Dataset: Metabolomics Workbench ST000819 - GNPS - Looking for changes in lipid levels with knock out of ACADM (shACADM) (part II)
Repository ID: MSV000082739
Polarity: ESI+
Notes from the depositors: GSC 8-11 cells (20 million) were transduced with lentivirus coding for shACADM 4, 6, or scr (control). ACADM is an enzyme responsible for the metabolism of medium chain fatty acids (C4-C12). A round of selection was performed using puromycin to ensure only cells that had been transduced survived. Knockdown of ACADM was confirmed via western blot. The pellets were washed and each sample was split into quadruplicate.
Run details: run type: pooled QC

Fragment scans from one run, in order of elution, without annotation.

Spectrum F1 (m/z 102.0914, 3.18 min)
57.0768  13, 58.0688  87, 60.0487  1000, 60.0846  107, 61.0679  29, 72.0842  26, 74.0989  66, 84.0853  51, 102.0938  758

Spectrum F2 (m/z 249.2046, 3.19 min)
86.0987  244, 90.0912  40, 118.0810  91, 118.1240  346, 132.1383  1000, 165.0662  41, 166.1347  95, 193.1210  176, 203.1944  188, 214.1093  77

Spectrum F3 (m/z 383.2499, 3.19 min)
323.2259  1000, 341.2329  22, 366.3468  11, 383.2503  313

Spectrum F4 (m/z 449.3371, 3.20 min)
59.0638  407, 104.9944  74, 307.2509  67, 315.2272  67, 367.2786  1000, 389.2541  363, 393.0792  58, 407.2635  50, 432.3398  52, 449.3412  691

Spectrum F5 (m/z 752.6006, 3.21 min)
88.1133  161, 220.1674  46, 221.1744  281, 250.1767  231, 266.1732  105, 294.1660  39, 362.3046  125, 408.3094  1000, 534.4285  32, 752.6003  233

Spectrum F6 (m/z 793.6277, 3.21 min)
220.1667  98, 221.1750  581, 222.1822  59, 249.1698  57, 250.1780  495, 266.1728  227, 294.1682  59, 362.3028  245, 408.3079  1000, 793.6262  521

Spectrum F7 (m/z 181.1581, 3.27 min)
54.9904  116, 61.0710  65, 71.9545  78, 81.0722  73, 98.9756  778, 107.0881  111, 121.1224  175, 140.0012  190, 163.1495  203, 181.1600  1000

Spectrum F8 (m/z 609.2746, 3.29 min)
105.0715  15, 147.1154  30, 161.1314  23, 203.1812  40, 351.0397  927, 407.1029  458, 441.0937  24, 497.1460  79, 553.2090  267, 609.2724  1000

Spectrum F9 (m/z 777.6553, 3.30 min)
149.0233  204, 167.0327  114, 204.1921  304, 205.1996  109, 234.2028  549, 250.1972  265, 391.2835  418, 392.2907  645, 392.3329  301, 777.6465  1000

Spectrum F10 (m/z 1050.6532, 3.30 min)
228.1942  65, 244.1885  47, 351.0404  106, 407.1056  151, 413.2685  64, 553.2178  66, 609.2749  340, 659.3121  85, 660.3209  148, 1050.6594  1000

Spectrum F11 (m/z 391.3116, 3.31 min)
57.0733  19, 71.0874  31, 113.1321  29, 121.0278  13, 149.0231  1000, 167.0332  141, 261.1487  27, 279.1580  97

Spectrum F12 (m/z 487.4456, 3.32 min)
88.1147  129, 101.1129  133, 102.1283  788, 307.2500  76, 329.2401  48, 367.2590  99, 427.2766  75, 427.3107  78, 427.3694  69, 487.4416  1000

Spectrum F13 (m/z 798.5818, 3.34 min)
132.1374  50, 149.0226  155, 221.1728  111, 250.1759  94, 261.1501  65, 279.1599  97, 391.2825  1000, 408.3105  319, 413.2658  193, 798.5848  650

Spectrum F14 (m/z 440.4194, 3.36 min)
59.0661  265, 83.0859  116, 88.1141  181, 171.0289  120, 405.3630  143, 405.3906  114, 423.2658  306, 423.3590  262, 423.4204  131, 440.4244  1000

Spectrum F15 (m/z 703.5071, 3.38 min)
133.0852  27, 177.1145  20, 221.1368  18, 341.3410  17, 568.8597  16, 643.3126  184, 661.3333  34, 662.2947  117, 695.0056  42, 703.5084  1000

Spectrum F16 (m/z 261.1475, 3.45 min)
98.9767  1000, 99.9792  267, 140.0013  376, 158.9967  415, 159.0315  226, 160.0349  202, 200.0254  136, 201.0195  175, 201.0689  136, 244.1502  187

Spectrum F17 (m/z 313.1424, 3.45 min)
59.0644  84, 91.0551  828, 149.0228  1000, 205.0844  314, 212.0936  61, 239.0684  100, 295.2036  63, 295.2261  97, 296.2320  151, 313.1459  550

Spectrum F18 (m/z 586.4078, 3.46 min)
119.0875  286, 273.2595  86, 313.2767  51, 332.2938  64, 435.3026  55, 526.3488  53, 551.5074  191, 569.3366  222, 569.3851  1000, 586.4092  682

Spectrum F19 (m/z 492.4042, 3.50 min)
100.1120  73, 102.1288  861, 251.0450  186, 307.1042  281, 332.2945  99, 363.1710  426, 419.2316  620, 430.2598  353, 475.2904  1000, 492.4018  717

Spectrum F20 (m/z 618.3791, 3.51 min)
88.1136  123, 149.0244  30, 184.0712  62, 309.2050  21, 310.3178  21, 514.2590  55, 531.2728  42, 573.3285  29, 601.3720  90, 618.3788  1000

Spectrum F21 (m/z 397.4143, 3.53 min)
88.0770  65, 88.1134  1000, 155.0300  14, 173.0414  24, 379.2515  12, 397.4152  292

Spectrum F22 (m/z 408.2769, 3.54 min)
71.0874  32, 113.1322  21, 149.0230  1000, 167.0329  156, 261.1471  29, 279.1586  91, 346.2394  32, 348.2585  349, 391.2831  676, 408.2779  720

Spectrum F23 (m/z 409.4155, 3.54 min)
100.1121  661, 149.0225  790, 150.0264  486, 167.0320  130, 168.0354  70, 280.1622  121, 347.2475  76, 349.2597  298, 392.2861  1000, 409.4170  367

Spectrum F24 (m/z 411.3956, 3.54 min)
60.0485  109, 101.1129  44, 102.0925  870, 102.1285  1000, 310.3099  311, 322.3169  45, 346.2432  69, 394.3610  62, 394.3857  148, 411.3969  543

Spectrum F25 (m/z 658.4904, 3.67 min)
133.0643  13, 177.0906  208, 221.1168  8, 459.2500  35, 641.4110  17, 658.4870  1000

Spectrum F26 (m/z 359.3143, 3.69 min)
57.0735  22, 85.1032  25, 95.0874  37, 123.1170  23, 256.9656  34, 267.2684  108, 298.9509  20, 341.3041  597, 342.0959  184, 359.3119  1000

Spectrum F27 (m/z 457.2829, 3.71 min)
59.0667  44, 173.0431  75, 285.1617  50, 323.2238  732, 337.2424  122, 345.1689  83, 397.2645  150, 397.2947  209, 401.2253  117, 457.2843  1000

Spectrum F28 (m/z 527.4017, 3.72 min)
89.0599  26, 155.0953  33, 177.1086  25, 328.2924  27, 384.2289  48, 465.2595  40, 510.2051  38, 518.8862  265, 519.4010  43, 527.4006  1000

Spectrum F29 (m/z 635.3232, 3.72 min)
219.1789  29, 243.1638  25, 250.1684  32, 335.1693  60, 467.1450  109, 523.1793  28, 523.2057  129, 575.2347  39, 579.2566  173, 635.3267  1000

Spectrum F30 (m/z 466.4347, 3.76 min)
59.0631  102, 74.0982  114, 155.0093  82, 407.2553  229, 431.3874  99, 448.3297  74, 449.3000  317, 449.3665  80, 449.3911  80, 466.4336  1000

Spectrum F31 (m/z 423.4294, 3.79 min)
88.0756  102, 88.1132  1000, 149.0197  12, 360.3156  17, 388.3343  11, 405.3362  39, 405.3699  11, 423.4275  394

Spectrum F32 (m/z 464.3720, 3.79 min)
74.0984  685, 129.0970  21, 165.0978  26, 171.1442  24, 375.2658  36, 447.0902  45, 447.3006  109, 447.3580  17, 447.4081  28, 464.3725  1000

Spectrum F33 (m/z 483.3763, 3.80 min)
89.0612  52, 133.0912  44, 199.1188  31, 340.2049  44, 385.3751  31, 452.1674  34, 466.3419  67, 466.3862  59, 474.8598  315, 483.3728  1000

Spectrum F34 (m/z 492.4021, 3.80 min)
102.1279  1000, 251.0426  107, 307.1074  147, 358.3015  71, 363.1693  329, 391.2893  71, 419.2409  196, 434.3012  65, 475.2965  538, 492.4030  847

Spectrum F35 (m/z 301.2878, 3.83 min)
132.9334  215, 180.9790  1000, 214.1564  178, 240.9876  343, 241.0413  150, 266.2114  158, 284.1842  251, 284.2641  314, 284.2912  233, 301.2868  492

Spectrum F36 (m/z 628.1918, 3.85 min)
223.0631  223, 266.9984  156, 281.0512  160, 341.0170  153, 355.0695  802, 371.1010  1000, 429.0894  154, 445.1189  265, 593.1594  79, 628.1934  762

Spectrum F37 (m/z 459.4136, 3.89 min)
59.0647  120, 69.0490  144, 88.1190  149, 272.2176  232, 350.3396  529, 358.3012  341, 399.2418  86, 399.3212  108, 442.3453  159, 459.4110  1000

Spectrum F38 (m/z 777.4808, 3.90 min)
163.1093  51, 179.1038  77, 217.1540  48, 219.1732  370, 468.2100  62, 524.2711  158, 592.2683  90, 648.3220  298, 704.3870  146, 777.4825  1000

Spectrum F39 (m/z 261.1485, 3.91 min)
98.9759  1000, 99.9774  189, 140.0013  258, 141.0059  211, 141.0394  165, 158.9956  302, 159.0313  223, 160.0008  267, 160.0359  190, 201.0252  111

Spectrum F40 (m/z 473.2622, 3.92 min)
59.0639  164, 88.1126  34, 102.1215  13, 132.1332  11, 350.3441  9, 413.2658  284, 414.2611  29, 438.3075  6, 456.3335  7, 473.2662  1000

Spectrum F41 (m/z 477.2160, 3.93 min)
117.0090  64, 147.0216  48, 165.0309  120, 183.0403  229, 229.0009  580, 379.1058  188, 417.1603  117, 435.1682  1000, 460.2879  35, 477.2142  713

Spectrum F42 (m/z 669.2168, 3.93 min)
59.0643  88, 163.1070  25, 203.1405  25, 219.1735  1000, 279.0947  48, 358.3120  24, 540.3075  19, 596.3672  255, 607.2625  30, 669.2261  455

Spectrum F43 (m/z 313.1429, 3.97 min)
59.0641  47, 91.0558  748, 149.0226  1000, 205.0846  286, 239.0726  53, 271.1595  40, 278.2178  66, 296.2263  82, 296.2374  38, 313.1440  391

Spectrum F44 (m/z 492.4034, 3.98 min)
101.1079  47, 102.1285  1000, 149.0226  49, 251.0451  72, 307.1044  67, 363.1723  283, 391.2819  51, 419.2315  135, 475.2935  367, 492.4071  633

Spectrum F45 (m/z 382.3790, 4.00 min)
59.0643  1000, 88.1131  45, 195.1249  21, 324.3224  51, 347.3277  35, 365.2879  36, 365.3171  33, 365.3343  22, 365.3510  51, 382.3781  735

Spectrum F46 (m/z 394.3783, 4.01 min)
59.0632  641, 149.0244  200, 150.0262  292, 151.0265  238, 152.0259  56, 168.0307  63, 169.0389  53, 195.1228  107, 377.3233  298, 394.3754  1000

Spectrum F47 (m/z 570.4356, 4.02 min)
133.0647  29, 133.0825  20, 177.0907  352, 371.2102  104, 385.2036  12, 493.3846  24, 553.4058  11, 553.4462  38, 553.4893  11, 570.4364  1000

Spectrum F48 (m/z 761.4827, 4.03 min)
163.1116  9, 179.1068  56, 203.1420  13, 219.1742  904, 576.2695  10, 632.3318  18, 688.3969  42, 744.4559  127, 761.4824  1000

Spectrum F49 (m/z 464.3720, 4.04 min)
74.0983  662, 223.0595  23, 343.0097  37, 355.0690  56, 400.3668  42, 423.3214  45, 446.3654  111, 446.3955  28, 447.3227  37, 464.3723  1000

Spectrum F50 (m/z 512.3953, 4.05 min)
88.1136  126, 133.0861  283, 155.0683  186, 177.1113  139, 191.0632  166, 327.2018  1000, 435.3508  730, 452.3732  446, 495.3873  307, 495.4665  200

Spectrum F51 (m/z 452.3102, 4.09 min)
133.0858  60, 174.1472  136, 239.1412  199, 265.1779  643, 294.1775  144, 417.3686  82, 434.0129  67, 435.3194  83, 435.3616  208, 452.3092  1000

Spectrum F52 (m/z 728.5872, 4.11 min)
177.1044  21, 184.0681  22, 219.1719  80, 256.2676  17, 338.3430  69, 391.2924  20, 711.3433  52, 711.5530  63, 711.5786  22, 728.5838  1000

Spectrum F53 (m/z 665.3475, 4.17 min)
119.0867  196, 133.0655  137, 184.0750  40, 222.1415  55, 237.1611  205, 411.1784  92, 441.1926  76, 545.2668  47, 550.4923  52, 665.3488  1000

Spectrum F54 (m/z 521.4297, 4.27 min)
59.0635  109, 130.1577  16, 154.1175  34, 223.0644  18, 281.0467  30, 360.3199  53, 391.2963  17, 504.2855  35, 504.3259  19, 521.4285  1000

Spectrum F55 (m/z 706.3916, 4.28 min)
88.1129  136, 184.0705  317, 350.3469  72, 534.2761  97, 565.4793  159, 591.5057  175, 616.2724  161, 688.5339  113, 688.6502  88, 706.3918  1000

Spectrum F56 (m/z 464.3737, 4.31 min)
74.0980  509, 178.0914  22, 428.3526  24, 429.0923  26, 429.3661  49, 434.2539  22, 446.3688  155, 447.1127  40, 447.3576  26, 464.3741  1000

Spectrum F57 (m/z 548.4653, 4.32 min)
88.1127  309, 181.0814  57, 307.1195  43, 360.3115  54, 360.3282  82, 390.3263  97, 458.2926  592, 518.3109  142, 531.2706  184, 548.4633  1000

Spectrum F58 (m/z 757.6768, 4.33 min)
360.3235  237, 390.3336  1000, 757.6761  183

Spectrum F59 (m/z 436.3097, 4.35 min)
71.0883  30, 149.0229  278, 167.0357  69, 279.1591  67, 374.2779  41, 376.2873  525, 391.2823  360, 418.4032  33, 419.3160  73, 436.3092  1000

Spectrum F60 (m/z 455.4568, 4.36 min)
88.0782  140, 88.1137  781, 118.1224  432, 350.3374  50, 395.3477  74, 413.2652  130, 414.2709  1000, 437.4359  45, 438.3600  84, 455.4569  339
